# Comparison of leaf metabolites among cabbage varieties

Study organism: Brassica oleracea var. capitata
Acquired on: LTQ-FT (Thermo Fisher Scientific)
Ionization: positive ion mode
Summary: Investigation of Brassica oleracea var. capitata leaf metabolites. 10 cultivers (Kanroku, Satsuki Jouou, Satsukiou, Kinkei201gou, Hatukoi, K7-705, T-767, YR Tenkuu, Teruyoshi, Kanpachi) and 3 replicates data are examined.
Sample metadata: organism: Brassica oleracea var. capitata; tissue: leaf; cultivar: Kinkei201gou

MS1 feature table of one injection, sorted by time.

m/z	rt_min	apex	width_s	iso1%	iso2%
640.287	45.14	9.1e3	12	-	-
710.472	45.14	9.0e3	13	-	-
724.508	45.18	1.1e4	53	-	-
612.289	45.18	1.1e4	19	-	-
1294.763	45.18	9.2e3	19	-	-
345.282	45.21	1.3e4	64	-	-
810.939	45.21	8.6e3	31	-	-
834.522	45.24	4.1e4	241	-	-
701.476	45.24	1.1e4	17	71	-
266.232	45.27	2.4e4	8	-	-
327.271	45.27	1.8e4	10	-	-
377.046	45.27	1.1e4	25	-	-
1139.698	45.27	1.0e4	12	-	-
469.354	45.31	3.3e4	65	-	-
249.206	45.31	1.5e4	46	-	-
610.296	45.31	1.2e4	19	-	-
757.466	45.31	9.1e3	29	-	-
709.511	45.34	1.1e4	40	-	-
389.112	45.34	9.7e3	21	-	-
850.545	45.37	3.4e4	183	-	-
376.021	45.37	1.6e4	17	-	-
712.500	45.40	3.8e4	377	32	-
1133.743	45.40	3.2e4	505	-	-
338.342	45.40	9.7e3	17	-	-
835.536	45.40	9.7e3	51	-	-
695.465	45.43	2.5e4	173	-	-
551.853	45.43	2.2e4	21	-	-
711.480	45.43	1.2e4	31	-	-
540.928	45.43	1.0e4	63	-	-
673.479	45.43	9.9e3	15	-	-
610.306	45.43	7.8e3	38	-	-
756.516	45.47	1.8e4	135	-	-
672.467	45.47	1.6e4	29	-	-
716.584	45.47	1.1e4	29	-	-
610.210	45.47	9.7e3	29	-	-
353.724	45.47	9.5e3	27	-	-
725.472	45.47	9.0e3	53	-	-
811.384	45.47	8.3e3	15	-	-
309.997	45.50	2.4e4	21	-	-
380.040	45.50	2.2e4	33	-	-
541.615	45.50	1.1e4	13	-	-
1119.769	45.50	9.3e3	25	-	-
235.165	45.50	8.5e3	32	-	-
825.547	45.53	1.3e4	29	-	-
379.047	45.53	8.1e3	50	-	-
1118.791	45.53	8.0e3	15	-	-
609.269	45.56	2.8e4	42	-	-
308.000	45.59	2.7e4	13	-	-
676.419	45.59	1.9e4	12	-	-
378.018	45.59	1.5e4	8	-	-
756.573	45.59	1.3e4	21	-	-
266.232	45.63	2.4e4	44	-	-
617.382	45.63	1.0e4	13	-	-
1102.617	45.69	1.1e4	76	-	-
707.450	45.72	1.3e4	27	-	-
726.325	45.72	1.0e4	85	-	-
613.455	45.72	8.2e3	11	-	-
834.477	45.75	7.7e3	65	-	-
1120.655	45.78	9.0e3	30	-	-
376.051	45.78	8.2e3	46	-	-
756.539	45.82	1.6e4	42	-	-
757.520	45.82	1.0e4	120	-	-
598.491	45.82	9.6e3	17	-	-
726.440	45.82	7.9e3	15	-	-
382.029	45.85	3.3e4	102	-	-
757.466	45.85	9.9e3	13	-	-
308.000	45.88	3.1e4	15	-	-
610.272	45.88	9.0e3	9	-	-
725.439	45.88	8.0e3	9	-	-
1100.715	45.91	1.2e4	32	-	-
1020.751	45.94	1.0e4	8	-	-
685.496	45.94	1.0e4	132	-	-
376.022	45.97	2.4e4	15	-	-
551.853	45.97	1.6e4	19	-	-
397.383	45.97	1.3e4	38	-	-
742.539	45.97	1.3e4	38	-	-
709.496	45.97	1.2e4	28	-	-
249.206	45.97	1.1e4	11	-	-
381.035	46.00	4.6e4	55	-	-
1101.615	46.00	1.8e4	104	-	-
541.614	46.00	1.2e4	21	-	-
545.943	46.00	1.1e4	23	-	-
617.382	46.00	1.1e4	19	-	-
686.456	46.00	9.3e3	69	-	-
811.904	46.03	1.1e4	22	-	-
1106.675	46.03	1.0e4	17	-	-
379.029	46.06	1.6e4	11	-	-
308.000	46.10	3.1e4	26	-	-
853.495	46.10	1.9e4	28	-	-
825.548	46.10	1.2e4	38	-	-
757.543	46.10	1.1e4	34	-	-
1102.637	46.10	1.0e4	26	-	-
1319.767	46.10	9.8e3	9	-	-
198.185	46.10	8.6e3	36	-	-
1139.728	46.10	7.9e3	13	-	-
1132.740	46.13	4.6e4	502	-	-
1119.768	46.13	1.0e4	15	-	-
338.342	46.16	1.7e4	23	-	-
713.503	46.16	1.2e4	17	-	-
599.503	46.16	1.0e4	15	-	-
